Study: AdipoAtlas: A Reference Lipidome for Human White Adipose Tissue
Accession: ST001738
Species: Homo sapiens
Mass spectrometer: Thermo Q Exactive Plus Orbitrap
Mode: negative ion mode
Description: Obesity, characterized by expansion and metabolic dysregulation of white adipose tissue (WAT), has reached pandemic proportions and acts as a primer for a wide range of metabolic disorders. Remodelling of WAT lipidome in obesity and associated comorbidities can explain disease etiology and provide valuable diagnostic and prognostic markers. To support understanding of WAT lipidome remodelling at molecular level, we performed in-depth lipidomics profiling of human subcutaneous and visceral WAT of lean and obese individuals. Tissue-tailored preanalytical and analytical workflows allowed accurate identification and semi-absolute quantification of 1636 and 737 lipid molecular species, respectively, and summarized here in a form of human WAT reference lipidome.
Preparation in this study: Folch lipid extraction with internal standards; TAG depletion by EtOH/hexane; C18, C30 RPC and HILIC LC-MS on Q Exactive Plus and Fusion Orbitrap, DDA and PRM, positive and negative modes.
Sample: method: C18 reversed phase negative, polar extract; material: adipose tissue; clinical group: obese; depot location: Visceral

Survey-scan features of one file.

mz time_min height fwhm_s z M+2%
129.976 11.62 3.0e5 109 - -
440.889 11.62 2.2e5 104 - -
300.902 11.62 1.4e5 109 - -
296.890 11.62 7.8e4 106 - -
364.938 11.62 6.0e4 87 - -
265.951 11.62 5.3e4 108 - -
306.919 11.63 3.2e5 112 - -
197.963 11.63 6.9e4 87 - -
402.885 11.63 5.6e4 94 - -
284.925 11.63 4.7e4 105 - -
327.921 11.63 4.5e4 107 - -
232.915 11.64 1.5e5 112 - -
513.254 11.65 7.5e4 9 - -
235.926 11.66 8.0e4 92 - -
304.914 11.69 2.1e5 109 - -
396.891 11.69 6.2e4 104 - -
401.925 11.69 5.3e4 105 - -
243.953 11.69 4.7e4 58 - -
380.863 11.69 4.0e4 96 - -
312.875 11.70 4.8e4 115 - -
469.913 11.70 4.1e4 104 - -
310.931 11.71 8.0e5 32 - -
362.941 11.71 3.4e5 105 - -
368.889 11.71 2.1e5 107 - -
572.852 11.71 8.8e4 93 - -
578.869 11.71 8.1e4 86 - -
560.886 11.71 6.6e4 85 - -
228.903 11.71 5.5e4 87 - -
296.951 11.71 4.3e4 105 - -
583.884 11.71 3.9e4 26 - -
504.864 11.72 1.2e5 104 - -
191.946 11.72 1.2e5 114 - -
243.947 11.72 6.9e4 118 - -
374.906 11.75 1.9e5 107 - -
390.892 11.75 1.1e5 164 - -
379.922 11.76 7.9e4 106 - -
506.861 11.76 4.9e4 60 - -
446.906 11.79 5.4e5 106 - -
588.898 11.79 1.8e5 102 - -
372.901 11.79 1.4e5 107 - -
656.885 11.79 9.1e4 56 - -
588.837 11.79 7.1e4 57 - -
594.854 11.79 3.8e4 69 - -
786.843 11.80 5.1e4 36 - -
176.923 11.81 4.1e4 115 - -
463.896 11.81 3.9e4 89 - -
472.382 11.83 8.5e4 6 1 -
598.855 11.84 6.3e4 104 - -
604.872 11.84 5.2e4 87 - -
492.899 11.84 7.2e4 84 - -
356.924 11.84 6.1e4 105 - -
489.391 11.85 8.7e5 11 1 -
913.583 11.85 4.6e5 8 1 -
514.893 11.85 4.5e5 104 1 -
426.395 11.85 4.1e5 9 1 5
582.881 11.85 3.0e5 93 - -
498.397 11.85 2.9e5 11 1 -
650.868 11.85 1.7e5 85 - -
540.388 11.85 1.4e5 11 1 -
542.364 11.85 1.0e5 11 1 -
430.928 11.85 1.0e5 104 - -
497.401 11.85 6.6e4 11 - -
244.888 11.85 6.5e4 116 - -
571.318 11.85 6.5e4 12 1 -
561.289 11.85 6.4e4 12 - -
118.102 11.85 4.9e4 9 - -
712.839 11.86 6.2e4 57 - -
644.851 11.87 9.9e4 86 - -
384.875 11.87 8.2e4 151 - -
498.916 11.87 7.1e4 93 - -
516.426 11.87 4.2e4 10 - -
586.378 11.88 1.4e5 11 1 -
228.963 11.90 6.4e4 4 - -
134.866 11.90 7.2e5 6 - -
780.826 11.90 4.7e4 18 - -
666.842 11.90 4.6e4 80 - -
472.419 11.91 1.0e5 4 - -
316.887 11.91 9.6e4 161 - -
566.903 11.91 5.9e4 87 - -
628.874 11.91 3.8e4 57 - -
656.825 11.91 3.8e4 55 - -
520.910 11.92 2.9e5 105 - -
718.856 11.92 8.2e4 80 - -
536.884 11.92 6.8e4 106 - -
576.864 11.93 1.5e5 93 - -
458.879 11.93 7.0e4 149 - -
216.937 11.94 6.2e4 17 - -
438.874 11.94 4.9e4 93 - -
724.872 11.94 4.9e4 33 - -
510.881 11.97 1.1e5 95 - -
363.942 11.97 4.7e4 83 - -
493.336 11.98 1.0e5 11 1 -
646.856 12.03 4.3e4 64 - -
234.912 12.05 5.6e4 110 - -
915.599 12.07 4.6e5 9 1 22
961.604 12.07 2.6e5 9 1 25
951.576 12.07 1.5e5 9 1 27
762.540 12.08 6.4e4 12 1 -
978.595 12.08 4.1e4 9 - -
505.332 12.19 5.6e4 9 1 -
686.175 12.20 5.0e4 16 1 -
117.919 12.20 4.3e4 16 - -
116.921 12.21 1.4e5 19 - -
156.981 12.21 8.2e4 18 - -
533.417 12.21 4.2e4 9 - -
309.280 12.22 1.4e5 10 1 -
413.222 12.22 4.5e4 10 - -
115.921 12.24 1.1e6 20 - -
384.193 12.24 4.9e4 10 - -
652.465 12.24 4.7e4 9 - -
465.232 12.24 4.0e4 13 - -
116.928 12.25 3.2e5 53 - -
506.398 12.25 1.1e5 8 1 40
549.197 12.25 5.0e4 11 - -
651.461 12.25 4.6e4 9 - -
115.021 12.25 4.2e4 12 - -
624.205 12.25 4.0e4 11 - -
516.427 12.26 2.7e5 9 1 -
293.176 12.26 7.1e4 17 - -
159.939 12.26 6.5e4 13 - -
556.217 12.26 4.6e4 10 1 -
398.248 12.26 4.4e4 11 - -
482.213 12.27 1.1e5 11 - -
550.200 12.27 9.6e4 11 1 -
414.225 12.27 8.4e4 12 - -
352.255 12.27 8.1e4 10 1 -
466.235 12.27 8.0e4 11 1 -
418.247 12.27 7.6e4 11 1 -
481.209 12.27 5.1e4 10 - -
488.230 12.27 3.9e4 9 - -
284.267 12.28 4.9e5 10 1 -
283.264 12.28 3.0e5 10 - -
160.935 12.28 2.5e5 14 - -
351.252 12.28 4.3e4 10 - -
618.188 12.29 9.1e4 15 1 -
617.184 12.29 5.0e4 15 - -
602.210 12.29 4.4e4 14 1 -
204.124 12.29 3.9e4 23 - -
186.929 12.30 2.3e5 378 - -
265.148 12.30 5.0e4 10 - -
160.974 12.30 4.8e4 18 - -
446.242 12.30 4.7e4 14 - -
136.872 12.30 4.5e4 13 - -
451.292 12.30 4.0e4 14 - -
101.934 12.31 9.6e4 17 - -
136.863 12.35 7.2e5 505 - -
413.196 12.35 6.1e4 17 1 -
412.192 12.35 4.1e4 6 - -
545.226 12.36 1.2e5 11 1 24
708.826 12.48 3.8e4 21 - -
850.553 12.52 4.2e4 10 - -
955.594 12.54 1.2e5 8 1 -
486.416 12.57 6.9e4 11 - -
228.903 12.58 4.5e4 29 - -
312.875 12.61 4.8e4 31 - -
394.892 12.63 8.5e4 32 - -
530.867 12.63 7.6e4 27 - -
588.837 12.63 5.6e4 22 - -
646.857 12.63 4.9e4 21 - -
512.878 12.63 4.3e4 24 - -
666.842 12.63 3.9e4 25 - -
310.931 12.64 8.3e5 57 - -
158.978 12.64 6.1e5 12 - -
442.894 12.64 1.5e5 29 - -
578.869 12.64 9.3e4 25 - -
333.938 12.64 8.5e4 28 - -
498.916 12.64 7.4e4 26 - -
462.880 12.64 6.9e4 29 - -
226.963 12.64 6.6e4 30 - -
598.855 12.64 6.4e4 26 - -
640.839 12.64 5.4e4 23 - -
604.872 12.64 5.1e4 29 - -
170.833 12.64 4.4e4 26 - -
265.951 12.65 5.7e4 29 - -
582.881 12.67 2.9e5 26 1 -
304.914 12.67 2.0e5 150 - -
374.906 12.67 2.0e5 30 - -
588.898 12.67 2.0e5 25 - -
440.889 12.67 2.0e5 142 - -
508.876 12.67 1.8e5 27 1 67
957.610 12.67 1.8e5 8 1 21
504.864 12.67 1.3e5 24 - -
288.936 12.67 1.1e5 60 1 -
232.764 12.67 1.1e5 23 - -
230.766 12.67 9.8e4 24 - -
452.862 12.67 7.6e4 39 - -
352.912 12.67 6.8e4 25 - -
520.850 12.67 6.0e4 27 - -
566.903 12.67 5.3e4 24 - -
259.934 12.67 5.3e4 30 - -
506.861 12.67 4.8e4 22 - -
234.912 12.67 4.8e4 29 - -
650.868 12.68 1.6e5 25 - -
372.901 12.68 1.4e5 32 - -
644.851 12.68 9.7e4 25 - -
572.852 12.68 8.6e4 26 - -
370.887 12.68 8.3e4 27 - -
656.885 12.68 7.9e4 25 - -
718.856 12.68 7.5e4 23 - -
526.867 12.68 5.5e4 28 1 -
395.908 12.68 5.4e4 24 - -
786.843 12.68 4.7e4 21 - -
302.899 12.68 4.6e4 31 - -
594.854 12.68 4.1e4 22 - -
364.878 12.68 4.0e4 25 - -
144.895 12.68 3.8e4 37 - -
566.834 12.68 3.8e4 15 - -
232.915 12.69 1.5e5 31 - -
469.913 12.70 4.0e4 27 - -
134.865 12.71 1.2e6 19 - -
234.761 12.71 8.8e4 23 - -
296.890 12.73 7.0e4 27 - -
284.925 12.73 4.9e4 27 - -
158.978 12.73 6.5e5 57 - -
536.884 12.73 7.5e4 27 - -
712.839 12.73 5.8e4 23 - -
298.887 12.73 5.0e4 27 - -
401.925 12.73 4.9e4 28 - -
444.891 12.74 5.7e4 28 - -
438.874 12.74 4.3e4 27 - -
507.350 12.74 4.0e4 11 - -
225.897 12.74 3.7e4 33 - -
404.882 12.77 3.8e4 25 - -
760.494 12.83 1.4e5 16 - -
593.406 12.83 1.3e5 9 - -
895.465 12.83 1.0e5 16 1 -
963.453 12.83 4.9e4 19 1 -
409.311 12.84 8.2e4 13 1 -
957.436 12.84 3.8e4 11 1 -
173.926 12.85 4.9e4 104 - -
759.490 12.87 3.8e5 15 - -
827.478 12.87 2.0e5 15 1 -
1054.516 12.87 6.2e4 11 - -
681.474 12.87 6.0e4 13 1 -
594.409 12.87 5.7e4 11 1 -
749.462 12.88 4.3e4 14 - -
761.497 12.88 4.1e4 11 - -
1002.493 12.88 3.8e4 9 1 -
631.479 12.89 6.6e4 11 1 -
986.528 12.92 1.6e5 11 1 23
867.543 12.92 6.6e4 10 1 -
889.448 12.92 3.8e4 15 - -
918.541 12.93 6.3e5 10 1 15
840.524 12.93 3.1e5 11 1 31
804.546 12.93 2.3e5 10 1 12
908.512 12.93 6.1e4 12 1 -
821.461 12.93 4.0e4 12 - -
964.530 12.93 3.9e4 7 1 -
256.955 12.99 1.2e5 19 - -
172.958 13.02 7.5e4 7 - -
717.519 13.08 6.3e4 13 - -
637.432 13.15 4.1e4 10 - -
134.865 13.29 1.1e6 4 - -
705.491 13.31 4.5e5 11 1 9
824.476 13.31 2.8e5 11 1 12
802.478 13.31 2.4e5 11 1 16
642.493 13.31 2.2e5 10 1 10
746.459 13.31 1.2e5 11 1 38
740.462 13.31 3.9e4 9 - -
134.865 13.33 1.2e6 4 - -
750.422 13.36 5.0e4 11 1 -
134.865 13.37 1.1e6 3 - -
814.447 13.37 4.6e4 11 - -
215.868 13.49 4.5e4 44 - -
458.879 13.56 8.7e4 75 - -
646.856 13.56 6.4e4 73 - -
430.860 13.56 3.9e4 46 - -
442.894 13.56 1.9e5 80 - -
578.869 13.56 1.1e5 70 - -
167.837 13.56 5.4e4 51 - -
708.826 13.56 4.7e4 9 - -
310.931 13.57 8.5e5 132 - -
148.950 13.57 6.1e4 85 - -
628.873 13.57 4.5e4 73 - -
104.954 13.58 1.6e5 92 - -
228.903 13.59 5.0e4 76 - -
216.937 13.62 6.9e4 33 - -
170.833 13.64 4.1e4 54 - -
158.978 13.65 6.4e5 8 - -
390.892 13.65 1.1e5 84 - -
119.947 13.65 9.3e4 62 - -
296.890 13.65 7.9e4 77 - -
244.888 13.65 5.8e4 81 - -
129.976 13.66 3.2e5 109 - -
243.953 13.67 3.9e4 53 - -
146.966 13.68 1.3e5 54 - -
656.825 13.71 4.2e4 72 - -
239.949 13.73 3.9e4 54 - -
446.906 13.75 6.3e5 108 - -
424.911 13.75 8.0e4 105 - -
453.926 13.75 5.9e4 75 - -
308.916 13.75 1.3e5 104 - -
364.877 13.75 4.6e4 68 - -
295.954 13.75 4.5e4 59 - -
232.764 13.76 1.2e5 77 - -
492.899 13.76 7.5e4 99 - -
197.963 13.76 7.3e4 63 - -
385.939 13.80 6.2e4 85 - -
436.877 13.81 1.5e5 81 - -
158.978 13.82 6.6e5 10 - -
240.929 13.82 1.2e5 81 - -
588.837 13.82 5.2e4 71 1 -
515.897 13.82 5.6e4 98 - -
621.437 13.82 4.4e4 11 - -
352.912 13.83 7.6e4 61 - -
102.957 13.85 4.2e5 115 - -
294.953 13.85 3.2e5 191 - -
504.864 13.85 1.3e5 74 - -
296.951 13.85 5.7e4 86 - -
512.878 13.88 5.0e4 69 - -
142.896 13.93 7.8e4 471 - -
332.922 13.94 9.3e4 108 - -
311.934 13.94 5.7e4 107 - -
318.952 13.94 4.0e4 84 - -
582.881 13.94 3.4e5 99 - -
374.906 13.94 2.3e5 102 - -
230.766 13.94 1.1e5 77 - -
234.761 13.94 8.9e4 60 - -
712.839 13.94 6.4e4 87 - -
560.886 13.94 5.5e4 95 - -
298.887 13.94 5.3e4 71 - -
644.851 13.96 1.0e5 93 - -
444.891 13.96 6.0e4 76 - -
134.875 13.96 3.8e4 56 - -
520.849 13.97 6.4e4 96 - -
451.292 13.98 1.1e5 32 - -
265.951 13.98 6.6e4 75 - -
380.863 13.98 4.1e4 68 - -
354.909 13.99 4.0e4 76 - -
500.853 13.99 3.8e4 60 - -
430.928 14.00 1.2e5 95 - -
312.875 14.00 5.2e4 73 - -
333.938 14.01 1.0e5 75 - -
216.937 14.01 5.9e4 10 - -
158.978 14.05 7.0e5 11 - -
364.938 14.05 5.7e4 88 - -
302.899 14.05 4.9e4 82 - -
607.422 14.06 4.7e4 11 - -
254.917 14.07 2.5e5 157 - -
396.891 14.07 5.2e4 83 - -
506.861 14.07 5.0e4 24 - -
327.921 14.07 4.4e4 75 - -
216.937 14.14 5.9e4 4 - -
158.978 14.20 6.8e5 13 - -
238.932 14.20 3.5e5 106 - -
598.855 14.20 6.7e4 91 - -
401.925 14.20 6.5e4 74 - -
368.889 14.20 2.2e5 104 - -
300.902 14.20 1.4e5 108 - -
526.866 14.20 6.4e4 73 - -
463.896 14.20 4.3e4 71 - -
521.913 14.20 4.2e4 70 - -
170.944 14.21 8.2e4 88 - -
160.976 14.22 1.1e5 275 - -
378.918 14.23 1.1e6 113 1 3
514.893 14.23 5.1e5 103 - -
322.904 14.23 1.6e5 108 - -
576.864 14.23 1.5e5 96 - -
510.881 14.23 1.5e5 74 - -
216.937 14.23 6.6e4 4 - -
640.839 14.23 6.2e4 77 - -
566.834 14.23 3.7e4 58 - -
384.935 14.24 7.7e5 107 - -
452.923 14.24 5.8e5 105 - -
306.919 14.24 3.8e5 106 - -
572.851 14.24 1.0e5 75 - -
469.913 14.24 4.9e4 75 - -
180.973 14.25 6.3e5 284 - -
362.941 14.25 4.0e5 96 1 -
468.896 14.25 9.7e4 97 - -
370.886 14.25 7.8e4 84 - -
376.903 14.25 7.8e4 79 - -
438.874 14.25 5.6e4 64 - -
284.925 14.25 5.1e4 66 - -
536.884 14.26 8.4e4 78 - -
395.908 14.26 5.5e4 72 - -
216.937 14.29 5.8e4 8 - -
452.862 14.32 7.0e4 100 - -
588.898 14.33 2.5e5 93 - -
596.411 14.38 5.8e4 12 - -
543.438 14.39 8.2e5 12 1 7
480.441 14.39 2.2e5 10 - -
594.435 14.39 1.5e5 9 1 -
640.425 14.39 1.3e5 13 1 -
400.909 14.39 7.7e4 107 - -
666.842 14.39 5.5e4 50 - -
1206.753 14.39 4.6e4 5 - -
551.447 14.39 4.5e4 13 - -
780.826 14.39 4.5e4 22 - -
552.444 14.39 1.9e5 12 1 -
718.855 14.43 1.2e5 69 1 -
786.843 14.44 7.0e4 22 - -
594.854 14.45 4.6e4 70 - -
249.964 14.46 8.6e4 150 - -
100.933 14.47 3.8e5 18 - -
136.862 14.47 2.4e5 472 - -
650.868 14.47 1.9e5 94 - -
656.885 14.47 1.3e5 73 - -
498.916 14.47 8.8e4 101 - -
724.872 14.47 7.4e4 13 - -
